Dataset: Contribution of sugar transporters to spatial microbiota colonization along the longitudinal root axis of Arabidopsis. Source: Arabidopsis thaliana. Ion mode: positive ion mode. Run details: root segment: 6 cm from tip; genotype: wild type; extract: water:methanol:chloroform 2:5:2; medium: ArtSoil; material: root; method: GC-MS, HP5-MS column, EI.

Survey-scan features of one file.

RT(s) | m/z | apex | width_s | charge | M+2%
807 | 127.023 | 7.2e3 | 4 | - | -
807 | 332.154 | 7.0e3 | 2 | - | -
807 | 270.109 | 6.8e3 | 1 | - | -
807 | 175.060 | 6.2e3 | 2 | 1 | -
807 | 69.029 | 6.0e3 | 1 | - | -
807 | 119.032 | 5.3e3 | 1 | - | -
807 | 320.138 | 5.2e3 | 1 | - | -
807 | 242.112 | 5.2e3 | 1 | - | -
807 | 222.082 | 4.8e3 | 1 | - | -
807 | 183.049 | 4.4e3 | 2 | - | -
807 | 292.127 | 4.4e3 | 1 | - | -
807 | 333.147 | 3.9e3 | 1 | 1 | 19
807 | 272.115 | 3.9e3 | 1 | - | -
807 | 303.124 | 3.8e3 | 3 | - | -
807 | 379.162 | 3.8e3 | 1 | 1 | 23
807 | 241.098 | 3.7e3 | 1 | - | -
807 | 216.094 | 3.6e3 | 1 | - | -
807 | 125.041 | 3.6e3 | 1 | - | -
807 | 85.045 | 3.6e3 | 1 | - | -
807 | 247.104 | 3.4e3 | 1 | - | -
807 | 60.030 | 3.2e3 | 2 | - | -
807 | 217.523 | 3.2e3 | 1 | - | -
807 | 111.058 | 3.0e3 | 1 | - | -
807 | 405.173 | 2.8e3 | 1 | 1 | 27
807 | 201.070 | 2.8e3 | 2 | - | -
807 | 91.055 | 4.1e3 | 2 | - | -
807 | 141.066 | 4.0e3 | 2 | - | -
807 | 190.080 | 3.8e3 | 1 | - | -
807 | 185.056 | 3.7e3 | 2 | - | -
808 | 309.132 | 4.4e3 | 2 | 1 | -
809 | 117.037 | 3.3e3 | 3 | - | -
810 | 292.131 | 2.3e4 | 2 | 1 | 14
810 | 189.076 | 4.6e3 | 2 | - | -
810 | 333.134 | 4.5e3 | 2 | - | -
810 | 307.151 | 2.9e3 | 2 | 1 | 17
810 | 217.089 | 2.4e4 | 1 | - | -
810 | 205.104 | 3.3e3 | 3 | - | -
810 | 126.015 | 3.0e3 | 42 | - | -
812 | 78.021 | 9.2e3 | 213 | - | -
812 | 133.056 | 3.9e3 | 1 | - | -
812 | 217.081 | 1.9e4 | 2 | - | -
813 | 201.128 | 5.2e3 | 2 | - | -
813 | 152.081 | 3.1e3 | 2 | - | -
813 | 295.079 | 2.1e4 | 1 | 1 | 10
813 | 317.156 | 1.1e4 | 2 | 1 | 13
813 | 251.088 | 5.1e3 | 1 | - | -
813 | 221.069 | 5.0e3 | 1 | - | -
813 | 117.034 | 4.8e3 | 3 | - | -
813 | 218.093 | 4.7e3 | 1 | - | -
813 | 103.016 | 4.0e3 | 1 | - | -
814 | 204.097 | 4.1e3 | 2 | - | -
814 | 117.067 | 3.8e3 | 3 | - | -
814 | 370.127 | 3.8e3 | 2 | - | -
814 | 247.113 | 2.9e3 | 3 | - | -
814 | 356.110 | 4.2e3 | 2 | - | -
815 | 299.068 | 1.0e4 | 2 | 1 | 13
816 | 276.087 | 7.8e3 | 2 | - | -
817 | 292.130 | 6.0e3 | 2 | 1 | 19
817 | 221.082 | 3.8e3 | 3 | - | -
817 | 355.066 | 3.3e3 | 5 | 1 | 28
818 | 129.066 | 3.7e3 | 1 | - | -
818 | 219.082 | 2.8e3 | 8 | - | -
819 | 171.073 | 3.4e3 | 3 | - | -
824 | 392.169 | 8.7e3 | 3 | 1 | 17
824 | 302.120 | 8.3e3 | 3 | 1 | 14
825 | 204.097 | 2.4e4 | 2 | 1 | 11
825 | 189.075 | 3.6e3 | 3 | - | -
825 | 191.089 | 3.6e3 | 15 | - | -
826 | 117.023 | 4.6e3 | 1 | - | -
826 | 145.084 | 4.3e3 | 2 | - | -
826 | 434.078 | 4.1e3 | 2 | 1 | -
826 | 295.100 | 2.1e4 | 2 | 1 | 18
826 | 326.970 | 1.9e4 | 2 | 1 | 18
826 | 433.081 | 1.7e4 | 2 | - | -
826 | 415.037 | 1.3e4 | 1 | 1 | 29
826 | 267.998 | 1.1e4 | 2 | - | -
826 | 265.022 | 1.1e4 | 1 | - | -
826 | 384.952 | 1.0e4 | 2 | 1 | 37
826 | 489.050 | 1.0e4 | 2 | 1 | 35
826 | 413.053 | 9.9e3 | 2 | 1 | -
826 | 133.045 | 9.6e3 | 2 | - | -
826 | 248.987 | 8.2e3 | 2 | - | -
826 | 268.992 | 7.7e3 | 2 | - | -
826 | 339.033 | 7.3e3 | 2 | 1 | -
826 | 205.054 | 7.0e3 | 1 | - | -
826 | 279.068 | 5.6e3 | 1 | 1 | -
826 | 651.137 | 5.5e3 | 2 | - | -
826 | 359.055 | 5.4e3 | 2 | - | -
826 | 444.949 | 5.2e3 | 2 | 1 | 28
826 | 250.980 | 4.3e3 | 1 | - | -
826 | 345.011 | 4.3e3 | 2 | - | -
826 | 382.973 | 4.0e3 | 2 | 1 | -
826 | 652.136 | 3.8e3 | 1 | 1 | 35
826 | 473.017 | 3.4e3 | 2 | - | -
826 | 563.067 | 3.4e3 | 2 | 1 | 46
826 | 224.080 | 3.3e3 | 2 | - | -
826 | 219.077 | 3.3e3 | 7 | - | -
826 | 266.021 | 3.2e3 | 2 | - | -
826 | 284.045 | 2.9e3 | 1 | - | -
826 | 310.968 | 2.9e3 | 2 | - | -
826 | 191.014 | 5.8e3 | 2 | - | -
826 | 399.009 | 5.6e3 | 2 | - | -
826 | 442.942 | 5.1e3 | 1 | 1 | -
826 | 150.053 | 4.0e3 | 3 | - | -
826 | 225.044 | 3.5e3 | 2 | - | -
826 | 342.175 | 3.5e3 | 1 | - | -
828 | 299.067 | 3.3e3 | 2 | 1 | -
828 | 218.082 | 6.0e3 | 10 | - | -
831 | 204.096 | 2.2e4 | 2 | 1 | 10
831 | 191.089 | 1.5e4 | 2 | 1 | 10
831 | 218.085 | 6.7e3 | 3 | - | -
832 | 292.128 | 5.5e3 | 2 | 1 | -
832 | 117.069 | 4.6e3 | 2 | - | -
833 | 150.049 | 8.1e3 | 2 | - | -
833 | 231.084 | 1.9e4 | 2 | - | -
833 | 303.119 | 1.7e4 | 2 | 1 | -
833 | 229.103 | 1.3e4 | 2 | 1 | -
833 | 301.087 | 1.2e4 | 2 | 1 | -
833 | 185.054 | 1.1e4 | 2 | - | -
833 | 213.027 | 9.7e3 | 2 | 1 | -
833 | 319.148 | 9.6e3 | 2 | 1 | 18
833 | 207.030 | 9.3e3 | 2 | 1 | 15
833 | 72.038 | 8.6e3 | 2 | - | -
833 | 215.061 | 7.9e3 | 1 | 1 | -
833 | 99.025 | 7.4e3 | 2 | - | -
833 | 134.042 | 6.8e3 | 65 | - | -
833 | 117.032 | 6.4e3 | 2 | - | -
833 | 115.054 | 5.5e3 | 2 | - | -
833 | 157.059 | 5.0e3 | 2 | 1 | -
833 | 141.035 | 5.0e3 | 2 | - | -
833 | 287.045 | 4.8e3 | 2 | - | -
833 | 139.000 | 3.8e3 | 2 | - | -
833 | 97.045 | 3.2e3 | 2 | - | -
833 | 205.051 | 3.0e3 | 1 | - | -
833 | 133.012 | 2.5e4 | 2 | - | -
833 | 129.070 | 2.3e4 | 2 | - | -
833 | 133.044 | 2.2e4 | 2 | - | -
833 | 285.056 | 2.1e4 | 2 | 1 | -
833 | 67.017 | 2.1e4 | 2 | 1 | -
833 | 143.049 | 1.6e4 | 2 | 1 | 13
833 | 437.162 | 8.2e3 | 2 | 1 | -
833 | 163.093 | 7.6e3 | 2 | 1 | 10
833 | 232.088 | 6.8e3 | 2 | - | -
833 | 151.037 | 6.0e3 | 2 | - | -
833 | 331.111 | 5.8e3 | 2 | 1 | -
833 | 111.008 | 5.4e3 | 2 | - | -
833 | 421.164 | 5.0e3 | 2 | 1 | -
833 | 189.073 | 4.8e3 | 4 | - | -
833 | 191.083 | 4.3e3 | 1 | - | -
833 | 171.009 | 3.6e3 | 2 | - | -
833 | 190.077 | 3.4e3 | 1 | - | -
833 | 116.038 | 3.1e3 | 1 | - | -
833 | 244.092 | 2.8e3 | 2 | - | -
833 | 245.098 | 7.8e3 | 2 | - | -
833 | 155.057 | 3.2e3 | 3 | - | -
834 | 100.074 | 8.3e3 | 30 | - | -
834 | 105.029 | 3.6e3 | 2 | - | -
834 | 266.097 | 2.9e3 | 1 | - | -
836 | 232.091 | 3.0e3 | 2 | - | -
836 | 110.020 | 3.3e3 | 2 | 1 | -
837 | 117.035 | 2.1e4 | 2 | - | -
837 | 285.220 | 1.2e4 | 2 | 1 | 7
837 | 129.037 | 8.6e3 | 2 | - | -
837 | 258.220 | 6.2e3 | 2 | - | -
838 | 174.109 | 5.2e3 | 2 | - | -
838 | 204.095 | 6.3e3 | 3 | - | -
839 | 218.101 | 1.1e4 | 2 | - | -
839 | 191.088 | 7.1e3 | 3 | - | -
839 | 231.115 | 3.5e3 | 1 | - | -
839 | 118.073 | 4.6e3 | 2 | - | -
839 | 133.033 | 4.1e3 | 5 | - | -
839 | 189.073 | 4.5e3 | 2 | - | -
839 | 219.104 | 5.1e3 | 1 | - | -
839 | 129.068 | 4.7e3 | 3 | - | -
839 | 345.130 | 2.8e3 | 2 | - | -
840 | 333.132 | 2.3e4 | 2 | 1 | 18
840 | 292.129 | 2.0e4 | 2 | 1 | 16
840 | 117.070 | 1.6e4 | 2 | - | -
840 | 305.136 | 8.1e3 | 3 | 1 | 19
840 | 423.179 | 3.0e3 | 2 | 1 | 24
840 | 277.141 | 3.0e3 | 2 | - | -
842 | 218.083 | 5.4e3 | 4 | - | -
842 | 143.050 | 5.4e3 | 3 | - | -
842 | 205.102 | 3.1e3 | 3 | - | -
844 | 117.067 | 4.1e3 | 2 | - | -
844 | 84.027 | 2.8e3 | 1 | - | -
844 | 89.040 | 1.1e4 | 2 | - | -
844 | 141.024 | 3.3e3 | 2 | - | -
844 | 173.061 | 1.2e4 | 2 | - | -
844 | 172.094 | 8.2e3 | 2 | - | -
844 | 101.039 | 3.5e3 | 2 | - | -
845 | 174.110 | 3.2e3 | 1 | - | -
848 | 379.173 | 1.0e4 | 2 | 1 | 16
848 | 146.073 | 8.9e3 | 2 | - | -
849 | 207.032 | 2.8e3 | 4 | - | -
849 | 158.045 | 2.3e4 | 1 | - | -
849 | 131.035 | 2.2e4 | 3 | - | -
849 | 117.036 | 2.1e4 | 2 | - | -
849 | 133.013 | 1.8e4 | 2 | - | -
849 | 189.074 | 1.1e4 | 2 | - | -
849 | 101.040 | 1.1e4 | 2 | - | -
849 | 176.037 | 1.0e4 | 1 | - | -
849 | 191.088 | 9.2e3 | 4 | 1 | -
849 | 232.085 | 8.9e3 | 2 | - | -
849 | 159.044 | 8.3e3 | 1 | - | -
849 | 172.093 | 6.3e3 | 2 | - | -
849 | 100.022 | 5.8e3 | 2 | - | -
849 | 156.058 | 5.7e3 | 2 | - | -
849 | 230.088 | 5.6e3 | 2 | - | -
849 | 258.082 | 5.5e3 | 1 | - | -
849 | 163.063 | 5.1e3 | 2 | - | -
849 | 214.089 | 4.8e3 | 1 | - | -
849 | 422.143 | 4.5e3 | 2 | 1 | 18
849 | 406.147 | 4.3e3 | 2 | 1 | 22
849 | 332.099 | 4.2e3 | 2 | - | -
849 | 150.051 | 4.2e3 | 4 | - | -
849 | 378.154 | 4.0e3 | 2 | - | -
849 | 184.040 | 4.0e3 | 2 | - | -
849 | 85.042 | 3.7e3 | 2 | - | -
849 | 233.087 | 3.6e3 | 2 | - | -
849 | 256.079 | 3.6e3 | 2 | - | -
849 | 190.077 | 3.3e3 | 2 | - | -
849 | 203.086 | 3.0e3 | 3 | - | -
849 | 228.031 | 3.0e3 | 2 | - | -
849 | 133.051 | 1.6e4 | 2 | - | -
849 | 130.049 | 1.0e4 | 1 | - | -
849 | 113.040 | 9.4e3 | 2 | - | -
849 | 288.105 | 7.8e3 | 2 | 1 | -
849 | 61.012 | 6.4e3 | 2 | - | -
849 | 72.038 | 6.2e3 | 2 | - | -
849 | 244.111 | 5.4e3 | 1 | - | -
849 | 150.049 | 4.8e3 | 2 | - | -
849 | 272.108 | 4.8e3 | 2 | - | -
849 | 145.064 | 4.8e3 | 2 | - | -
849 | 347.143 | 4.6e3 | 3 | - | -
849 | 99.026 | 4.5e3 | 2 | - | -
849 | 132.039 | 4.2e3 | 3 | - | -
849 | 229.095 | 3.4e3 | 1 | - | -
849 | 234.094 | 3.3e3 | 2 | - | -
849 | 102.038 | 3.3e3 | 3 | - | -
849 | 188.089 | 3.2e3 | 2 | - | -
849 | 60.030 | 2.9e3 | 3 | - | -
850 | 290.119 | 2.1e4 | 2 | 1 | -
850 | 143.051 | 1.7e4 | 2 | 1 | -
850 | 103.055 | 1.0e4 | 3 | - | -
850 | 264.105 | 7.5e3 | 2 | 1 | 14
850 | 91.051 | 3.1e3 | 3 | - | -
850 | 110.021 | 3.3e3 | 2 | - | -
850 | 361.161 | 3.3e3 | 2 | - | -
854 | 129.070 | 2.0e4 | 2 | - | -
854 | 133.013 | 7.4e3 | 2 | - | -
854 | 205.101 | 7.2e3 | 2 | - | -
854 | 203.088 | 5.1e3 | 2 | - | -
854 | 293.124 | 3.7e3 | 2 | - | -
854 | 333.161 | 3.2e3 | 3 | - | -
854 | 335.147 | 2.3e4 | 2 | 1 | 16
854 | 243.119 | 1.8e4 | 2 | 1 | -
854 | 257.098 | 1.6e4 | 2 | 1 | 13
854 | 83.012 | 1.5e4 | 2 | - | -
854 | 204.095 | 1.1e4 | 2 | - | -
854 | 73.123 | 1.1e4 | 1 | - | -
854 | 271.113 | 1.0e4 | 2 | 1 | 16
854 | 133.047 | 9.2e3 | 2 | - | -
854 | 292.129 | 9.1e3 | 2 | - | -
854 | 347.145 | 8.9e3 | 2 | 1 | 14
854 | 219.093 | 8.6e3 | 2 | - | -
854 | 345.131 | 8.5e3 | 2 | 1 | -
854 | 317.137 | 8.4e3 | 2 | 1 | -
854 | 231.117 | 8.1e3 | 2 | - | -
854 | 163.094 | 7.5e3 | 2 | 1 | -
854 | 435.180 | 6.2e3 | 2 | 1 | 27
854 | 227.124 | 4.3e3 | 2 | - | -
854 | 220.093 | 4.2e3 | 3 | - | -
854 | 525.227 | 4.0e3 | 2 | 1 | 30
854 | 291.123 | 3.3e3 | 2 | - | -
854 | 246.236 | 3.3e3 | 1 | - | -
854 | 171.081 | 2.9e3 | 2 | - | -
856 | 231.109 | 3.3e3 | 2 | - | -
856 | 133.036 | 6.3e3 | 3 | - | -
856 | 207.029 | 1.1e4 | 2 | 1 | 17
856 | 281.047 | 1.1e4 | 2 | 1 | 19
856 | 295.098 | 1.0e4 | 2 | 1 | 21
856 | 369.116 | 5.2e3 | 2 | - | -
856 | 355.064 | 3.4e3 | 3 | - | -
858 | 129.056 | 2.4e4 | 2 | - | -
858 | 227.096 | 4.8e3 | 1 | - | -
858 | 213.081 | 1.5e4 | 2 | 1 | 8
858 | 84.027 | 3.5e3 | 1 | - | -
861 | 126.015 | 3.0e3 | 11 | - | -
861 | 228.068 | 5.1e3 | 1 | - | -
861 | 257.098 | 4.2e3 | 2 | - | -
861 | 191.089 | 2.7e4 | 2 | 1 | 8
861 | 218.105 | 1.9e4 | 1 | - | -
861 | 129.068 | 1.4e4 | 1 | - | -
861 | 189.074 | 1.2e4 | 2 | 1 | -
861 | 169.065 | 1.2e4 | 2 | - | -
861 | 243.117 | 1.1e4 | 2 | - | -
861 | 271.114 | 7.7e3 | 2 | - | -
861 | 133.013 | 7.5e3 | 3 | - | -
861 | 133.045 | 7.2e3 | 2 | - | -
861 | 219.099 | 7.0e3 | 1 | 1 | -
861 | 319.147 | 6.2e3 | 2 | - | -
861 | 333.165 | 5.8e3 | 2 | - | -
861 | 331.155 | 5.6e3 | 2 | - | -
861 | 305.136 | 5.4e3 | 2 | - | -
861 | 467.207 | 5.3e3 | 1 | 1 | 25
861 | 203.088 | 5.2e3 | 2 | - | -
861 | 450.205 | 5.1e3 | 2 | - | -
861 | 345.132 | 5.0e3 | 2 | - | -
861 | 221.081 | 4.4e3 | 3 | 1 | 18
861 | 332.158 | 3.8e3 | 2 | - | -
861 | 81.033 | 3.4e3 | 2 | - | -
861 | 170.070 | 3.4e3 | 2 | - | -
861 | 244.115 | 3.0e3 | 2 | - | -
861 | 435.179 | 2.9e3 | 2 | - | -
861 | 143.051 | 6.6e3 | 3 | - | -
861 | 231.090 | 4.7e3 | 1 | - | -
861 | 241.074 | 4.0e3 | 1 | - | -
861 | 232.090 | 3.7e3 | 3 | - | -
861 | 172.081 | 3.5e3 | 1 | - | -
861 | 184.039 | 3.2e3 | 4 | - | -
862 | 73.123 | 8.8e3 | 2 | - | -
862 | 179.085 | 3.8e3 | 2 | - | -
862 | 316.098 | 2.7e4 | 2 | - | -
862 | 157.061 | 2.3e4 | 2 | - | -
862 | 245.098 | 1.2e4 | 1 | - | -
862 | 231.085 | 5.6e3 | 1 | - | -
862 | 246.103 | 4.1e3 | 3 | - | -
863 | 288.137 | 5.5e3 | 2 | - | -
864 | 364.174 | 1.1e4 | 2 | 1 | 15
864 | 201.097 | 3.9e3 | 2 | - | -
864 | 277.143 | 1.2e4 | 2 | 1 | 13
864 | 133.050 | 7.0e3 | 2 | - | -
864 | 173.085 | 5.9e3 | 1 | - | -
864 | 172.094 | 4.1e3 | 3 | - | -
864 | 231.100 | 3.2e3 | 2 | - | -
864 | 221.085 | 3.0e3 | 3 | - | -
867 | 305.137 | 2.4e4 | 2 | - | -
867 | 131.042 | 1.7e4 | 1 | - | -
867 | 89.040 | 1.4e4 | 3 | 1 | -
867 | 365.158 | 1.2e4 | 2 | 1 | 17
867 | 306.140 | 8.7e3 | 2 | - | -
867 | 334.139 | 7.9e3 | 2 | - | -
867 | 345.131 | 6.7e3 | 2 | 1 | -
867 | 159.077 | 6.1e3 | 1 | - | -
867 | 335.140 | 5.8e3 | 2 | - | -
867 | 301.124 | 5.7e3 | 2 | 1 | -
867 | 116.030 | 5.4e3 | 1 | - | -
867 | 406.176 | 4.1e3 | 2 | - | -
867 | 113.027 | 3.2e3 | 2 | - | -
868 | 117.035 | 2.1e4 | 2 | - | -
868 | 261.128 | 1.8e4 | 2 | 1 | 14
868 | 220.094 | 1.7e4 | 2 | - | -
868 | 333.138 | 1.6e4 | 2 | - | -
868 | 129.035 | 1.3e4 | 3 | - | -
868 | 143.050 | 9.4e3 | 4 | 1 | -
868 | 433.166 | 7.7e3 | 2 | 1 | -
868 | 245.095 | 7.6e3 | 2 | - | -
868 | 435.178 | 7.6e3 | 2 | 1 | 25
868 | 359.145 | 6.7e3 | 2 | 1 | -
868 | 169.065 | 6.0e3 | 2 | - | -
868 | 375.143 | 5.8e3 | 1 | - | -
868 | 361.130 | 5.1e3 | 2 | 1 | 19
868 | 233.098 | 4.4e3 | 2 | 1 | -
868 | 230.107 | 4.0e3 | 2 | - | -
868 | 99.041 | 3.8e3 | 2 | - | -
868 | 197.061 | 3.8e3 | 2 | - | -
868 | 163.059 | 3.6e3 | 3 | - | -
868 | 291.122 | 3.6e3 | 2 | - | -
868 | 207.030 | 3.5e3 | 6 | - | -
868 | 102.047 | 3.2e3 | 1 | - | -
868 | 85.029 | 2.8e3 | 2 | - | -
868 | 319.152 | 2.6e4 | 2 | 1 | 20
868 | 189.077 | 2.0e4 | 2 | 1 | -
868 | 204.096 | 1.5e4 | 2 | - | -
868 | 191.088 | 1.2e4 | 2 | 1 | -
868 | 229.104 | 1.0e4 | 2 | - | -
868 | 221.088 | 8.5e3 | 2 | - | -
868 | 271.080 | 5.2e3 | 1 | - | -
868 | 146.077 | 5.1e3 | 2 | - | -
868 | 101.040 | 3.3e3 | 3 | - | -
868 | 257.101 | 3.3e3 | 2 | - | -
868 | 231.099 | 3.3e3 | 4 | - | -
868 | 215.089 | 3.2e3 | 2 | - | -
868 | 466.200 | 2.9e3 | 2 | - | -
868 | 222.087 | 2.9e3 | 2 | - | -
868 | 243.091 | 1.2e4 | 2 | - | -
868 | 317.133 | 3.8e3 | 1 | - | -
868 | 244.095 | 3.5e3 | 1 | - | -
868 | 132.038 | 3.1e3 | 4 | - | -
868 | 431.171 | 9.4e3 | 2 | 1 | -
868 | 446.194 | 9.0e3 | 2 | 1 | 25
868 | 259.112 | 8.3e3 | 2 | 1 | -
868 | 303.115 | 7.6e3 | 2 | 1 | -
868 | 188.091 | 6.0e3 | 2 | - | -
868 | 187.104 | 5.5e3 | 2 | - | -
868 | 316.125 | 4.4e3 | 1 | - | -
868 | 100.020 | 4.1e3 | 5 | - | -
868 | 357.131 | 3.2e3 | 1 | - | -
869 | 172.092 | 3.6e3 | 2 | - | -
